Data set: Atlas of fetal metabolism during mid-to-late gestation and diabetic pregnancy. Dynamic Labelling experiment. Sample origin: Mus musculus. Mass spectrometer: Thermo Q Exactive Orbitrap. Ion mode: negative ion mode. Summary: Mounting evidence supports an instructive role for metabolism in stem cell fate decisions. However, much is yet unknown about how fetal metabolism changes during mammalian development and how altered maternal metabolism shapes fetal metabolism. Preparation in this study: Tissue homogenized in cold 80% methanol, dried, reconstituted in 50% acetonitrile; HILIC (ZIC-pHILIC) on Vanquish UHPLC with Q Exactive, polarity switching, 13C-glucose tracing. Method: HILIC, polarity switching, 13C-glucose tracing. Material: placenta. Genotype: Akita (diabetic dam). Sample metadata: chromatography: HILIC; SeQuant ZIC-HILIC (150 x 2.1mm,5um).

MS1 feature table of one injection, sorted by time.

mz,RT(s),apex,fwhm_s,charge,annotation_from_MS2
687.1934,569,2.3e5,24,1,
124.0058,573,3.9e5,14,-,
742.0651,573,1.9e5,17,1,
94.9791,576,2.5e6,24,-,
96.9586,580,4.9e5,17,-,
402.0090,580,3.1e5,17,1,
206.9661,580,1.9e5,17,-,
88.9865,583,5.7e5,17,-,
303.0820,583,2.2e5,14,-,
184.9841,586,2.9e6,17,1,
226.9404,586,4.9e5,13,-,
288.9582,586,2.5e5,17,-,
611.1418,590,1.9e7,13,1,
305.0675,590,6.8e6,13,2,
94.9791,590,2.9e6,27,-,
633.1236,590,1.5e6,13,1,
306.0658,590,5.3e5,13,2,
709.1090,590,5.1e5,13,1,C38H22FN6O4S2-
588.0723,590,4.9e5,17,1,
655.1055,590,4.7e5,17,1,
272.0877,590,4.1e5,13,-,
731.0915,590,2.7e5,17,-,
304.0596,590,2.4e5,13,-,
306.0750,590,2.1e5,20,1,
677.0874,590,2.0e5,17,1,
293.5327,590,2.0e5,17,-,
753.0743,590,1.9e5,17,-,
271.0561,593,5.3e5,13,-,
289.0666,593,5.3e5,13,-,
98.9543,593,3.4e5,20,-,
640.1371,596,1.2e6,16,1,
827.2643,596,6.9e5,23,1,
118.9404,596,5.9e5,23,-,
216.9080,596,4.1e5,17,-,
174.9358,596,3.2e5,17,-,
554.1206,596,2.4e5,16,1,
252.9135,596,2.3e5,13,-,
353.0029,600,4.2e5,13,1,
261.0717,600,3.0e5,16,-,
94.9792,610,2.6e6,17,-,
172.9564,613,9.0e5,41,-,
336.0146,613,3.8e5,13,1,
232.9234,613,2.2e5,37,-,
94.9791,617,2.7e6,23,-,
154.9458,617,6.6e5,41,-,
604.0671,620,1.4e6,14,1,
301.5300,620,4.6e5,14,1,
442.0150,623,6.5e5,17,1,
482.9589,623,5.6e5,17,1,
162.9588,627,2.3e5,37,-,
535.0817,634,7.0e5,14,2,
124.0058,634,6.1e5,21,-,
356.3855,634,2.8e5,14,3,
129.0177,637,5.4e5,31,1,
191.0181,641,2.5e7,17,1,
111.0072,641,4.6e6,17,1,
173.0076,641,6.9e5,24,1,
87.0072,641,5.0e5,17,-,
294.9920,641,3.8e5,17,-,
234.9822,641,3.5e5,17,-,
213.0002,641,2.8e5,17,-,
94.9791,647,2.8e6,58,-,
338.9872,651,3.2e6,16,1,
360.9691,651,4.5e5,16,1,
264.9509,654,2.1e5,24,-,
462.0648,671,3.7e5,14,1,
230.5284,671,3.3e5,14,-,
94.9791,681,2.9e6,21,-,
579.0242,681,4.4e5,17,1,
116.9270,685,2.8e6,51,-,
194.9044,685,2.7e6,51,-,
272.8821,685,4.7e5,51,-,
195.9043,685,4.3e5,51,1,
521.9808,685,3.0e5,14,1,
117.9271,685,2.9e5,51,1,
338.9870,692,8.6e5,14,1,
124.0058,712,8.3e5,17,-,
101.0592,719,4.8e5,733,-,
228.9304,719,4.2e5,400,1,
122.9659,719,1.9e5,462,-,
162.9587,723,3.0e5,336,-,
94.9791,726,3.0e6,35,-,
323.1445,733,3.9e5,24,1,
94.9791,757,2.9e6,17,-,
320.0609,761,1.1e6,14,1,
302.0504,761,9.9e5,14,1,
342.0426,761,3.5e5,14,-,
240.0501,761,3.0e5,14,-,
364.0247,761,1.9e5,14,-,
232.9233,764,2.5e5,388,-,
145.0966,778,3.8e6,23,1,
94.9791,778,3.1e6,20,-,
313.1844,778,9.7e5,20,1,
185.0892,778,2.3e5,30,1,
94.9791,807,3.0e6,16,-,
154.9458,811,8.9e5,421,-,
172.9564,814,1.2e6,421,-,
173.1028,817,3.0e6,27,1,
131.0810,817,1.1e6,23,1,
195.0848,817,3.7e5,23,1,
